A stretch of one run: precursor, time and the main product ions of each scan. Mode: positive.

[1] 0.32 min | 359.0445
strong (>30%): 359.044 269.049
medium (5-30%): 339.038 301.039 287.059 281.033 257.049 255.033 204.024 199.991
weak (<5%): 315.054 313.038 271.064 261.046 253.037 226.007 189.061 160.035 146.019 138.053 134.019 132.003

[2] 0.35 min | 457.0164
strong (>30%): 359.044 337.062
medium (5-30%): 287.059 269.049 204.024 199.991
weak (<5%): 337.103 309.017 301.042 279.057

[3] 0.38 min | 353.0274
strong (>30%): 353.028 135.003
medium (5-30%): 309.038 280.992 265.048 167.995 165.979 96.958
weak (<5%): 327.047 291.028 283.059 281.043 269.043 267.027 251.032 249.018 247.037 239.069 232.997 186.006 183.990

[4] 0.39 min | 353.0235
strong (>30%): 353.027 135.003
medium (5-30%): 309.037 280.993 267.028 265.047 208.971 183.990 165.979 96.958
weak (<5%): 293.160 293.005 291.027 249.018 239.069 186.006

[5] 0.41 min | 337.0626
strong (>30%): 337.062
medium (5-30%): 317.056 279.057 247.067 204.025 203.077 175.045 132.004
weak (<5%): 293.073 289.062 261.045 235.067 233.051 221.088 217.056 217.002 185.098 178.008 160.035 146.019 138.053 135.003

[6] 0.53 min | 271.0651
strong (>30%): 254.038 179.007 135.003
medium (5-30%): 222.013 211.033 196.033 183.038
weak (<5%): 103.076

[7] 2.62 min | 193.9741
strong (>30%): 171.038 153.027 126.115
medium (5-30%): 170.973 170.958 169.022 166.087 153.040 152.948 151.012 141.971 135.044 111.968 108.961 98.060
weak (<5%): 181.033 130.017 129.979 125.108 111.092 82.934

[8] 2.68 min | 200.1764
strong (>30%): 158.961 146.962 135.946 128.951
medium (5-30%): 176.984 176.970 153.956 125.961 114.972 107.951 90.977 90.948 88.969
weak (<5%): 194.991 128.107 117.935 105.070

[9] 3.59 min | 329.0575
strong (>30%): 306.041 288.031
medium (5-30%): 329.057 91.055
weak (<5%): 304.026 264.873

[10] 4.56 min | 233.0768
strong (>30%): 233.077
medium (5-30%): 215.089
weak (<5%): 164.931 137.974 127.964 84.960

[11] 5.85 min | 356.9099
strong (>30%): 288.922 220.935 90.977
weak (<5%): 307.068 259.119

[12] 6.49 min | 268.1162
strong (>30%): 158.964 154.060 153.052 90.977
medium (5-30%): 268.115 227.079 164.085 136.062 108.043 97.063 92.011
weak (<5%): 244.907 204.090 149.055 140.049 118.890 113.074 78.005 78.001

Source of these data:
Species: Mus musculus
Acquired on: Q Exactive
Preparation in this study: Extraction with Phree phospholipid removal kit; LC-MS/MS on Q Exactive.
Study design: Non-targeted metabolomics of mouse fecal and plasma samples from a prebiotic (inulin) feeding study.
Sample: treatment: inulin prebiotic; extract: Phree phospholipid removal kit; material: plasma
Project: Plasma and Fecal Samples
Tags: metabolomics, plasma
